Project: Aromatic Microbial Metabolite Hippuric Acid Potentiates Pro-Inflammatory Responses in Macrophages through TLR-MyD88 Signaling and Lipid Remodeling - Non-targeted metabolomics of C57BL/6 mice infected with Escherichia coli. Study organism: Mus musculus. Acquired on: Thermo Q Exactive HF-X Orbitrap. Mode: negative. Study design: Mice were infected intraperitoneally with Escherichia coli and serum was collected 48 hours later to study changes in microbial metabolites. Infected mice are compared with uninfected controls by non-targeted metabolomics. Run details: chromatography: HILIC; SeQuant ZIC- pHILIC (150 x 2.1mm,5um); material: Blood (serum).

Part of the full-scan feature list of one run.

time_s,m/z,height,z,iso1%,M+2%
465,101.0607,5.7e6,-,-,-
465,143.1076,5.7e6,-,-,-
468,96.9697,8.8e6,-,-,-
469,91.0220,6.2e6,-,-,-
470,138.0195,6.2e6,-,-,-
471,94.9805,2.4e7,-,-,-
475,190.0938,1.0e7,-,-,-
475,172.9578,8.3e6,-,-,-
476,101.0607,5.6e6,-,-,-
477,94.9806,2.4e7,-,-,-
478,138.0196,5.7e6,-,-,-
479,93.0345,5.7e6,-,-,-
485,166.0542,9.2e6,-,-,-
486,172.9578,1.3e7,-,-,-
486,91.0221,6.3e6,-,-,-
486,138.0196,5.9e6,-,-,-
490,166.0542,9.5e6,-,-,-
492,91.0221,5.8e6,-,-,-
495,94.9806,2.6e7,-,-,-
495,138.0195,5.9e6,-,-,-
500,172.9578,1.6e7,-,-,-
500,138.0195,5.9e6,-,-,-
505,91.0220,6.3e6,-,-,-
508,94.9806,2.7e7,-,-,-
516,138.0195,6.1e6,-,-,-
518,123.0613,6.9e6,-,-,-
519,94.9805,2.8e7,-,-,-
519,91.0220,6.2e6,-,-,-
519,115.0763,5.7e6,-,-,-
523,138.0195,5.8e6,-,-,-
525,91.0220,5.7e6,-,-,-
527,194.9058,6.7e6,-,-,-
528,94.9805,2.4e7,-,-,-
534,138.0195,5.8e6,-,-,-
535,172.9578,1.2e7,-,-,-
535,91.0221,5.9e6,-,-,-
537,94.9806,2.1e7,-,-,-
539,94.9806,2.3e7,-,-,-
543,138.0196,5.7e6,-,-,-
545,152.0596,8.0e6,-,-,-
548,194.9058,1.1e7,-,-,-
551,152.0596,3.2e7,-,-,-
555,80.9747,6.0e6,-,-,-
560,158.9519,1.7e7,-,-,-
561,222.9234,9.1e6,-,-,-
561,162.9566,6.9e6,-,-,-
561,91.0220,5.7e6,-,-,-
563,158.9519,1.7e7,-,-,-
564,80.9746,2.0e7,-,-,-
565,236.9293,1.4e7,1,0,6
571,137.0405,8.8e6,-,-,-
573,94.9805,2.0e7,-,-,-
573,91.0220,5.8e6,-,-,-
574,138.0195,5.8e6,-,-,-
579,137.0405,3.1e7,1,0,1
579,94.9805,2.0e7,-,-,-
581,137.0406,2.7e7,1,0,1
581,94.9806,1.9e7,-,-,-
584,94.9806,1.9e7,-,-,-
585,194.9058,1.0e7,-,-,-
586,137.0406,1.3e7,-,-,-
590,94.9806,1.8e7,-,-,-
590,172.9578,1.1e7,-,-,-
594,194.9058,1.5e7,1,0,2
596,96.9696,7.5e6,-,-,-
596,174.9469,6.5e6,-,-,-
598,96.9695,4.4e7,-,-,-
598,254.9133,6.0e6,-,-,-
601,196.8947,1.6e7,-,-,-
602,96.9695,2.8e8,-,-,-
602,78.9590,6.2e7,-,-,-
602,138.0195,5.7e6,-,-,-
603,96.9695,3.5e8,1,0,-
603,176.9358,6.0e7,1,0,-
603,91.0220,5.7e6,-,-,-
604,78.9590,8.6e7,-,-,-
605,96.9695,4.1e8,1,0,1
605,194.9464,1.8e8,1,0,1
605,78.9590,9.0e7,-,-,-
605,292.9234,3.2e7,-,-,-
605,390.9004,5.7e6,-,-,-
605,138.0195,5.6e6,-,-,-
606,143.1076,5.6e6,-,-,-
607,414.8460,1.9e7,1,5,3
607,512.8229,9.6e6,1,5,3
608,78.9590,8.1e7,-,-,-
612,196.8947,1.5e7,-,-,-
614,94.9806,9.9e6,-,-,-
614,174.9566,6.5e6,-,-,-
614,91.0220,5.8e6,-,-,-
615,196.8948,1.4e7,-,-,-
616,96.9695,1.1e8,-,-,-
616,78.9590,2.5e7,-,-,-
619,94.9806,1.0e7,-,-,-
622,94.9806,1.0e7,-,-,-
625,174.9565,7.1e6,-,-,-
631,94.9806,8.9e6,-,-,-
632,96.9695,3.7e7,-,-,-
632,138.0196,5.6e6,-,-,-
633,94.9806,9.9e6,-,-,-
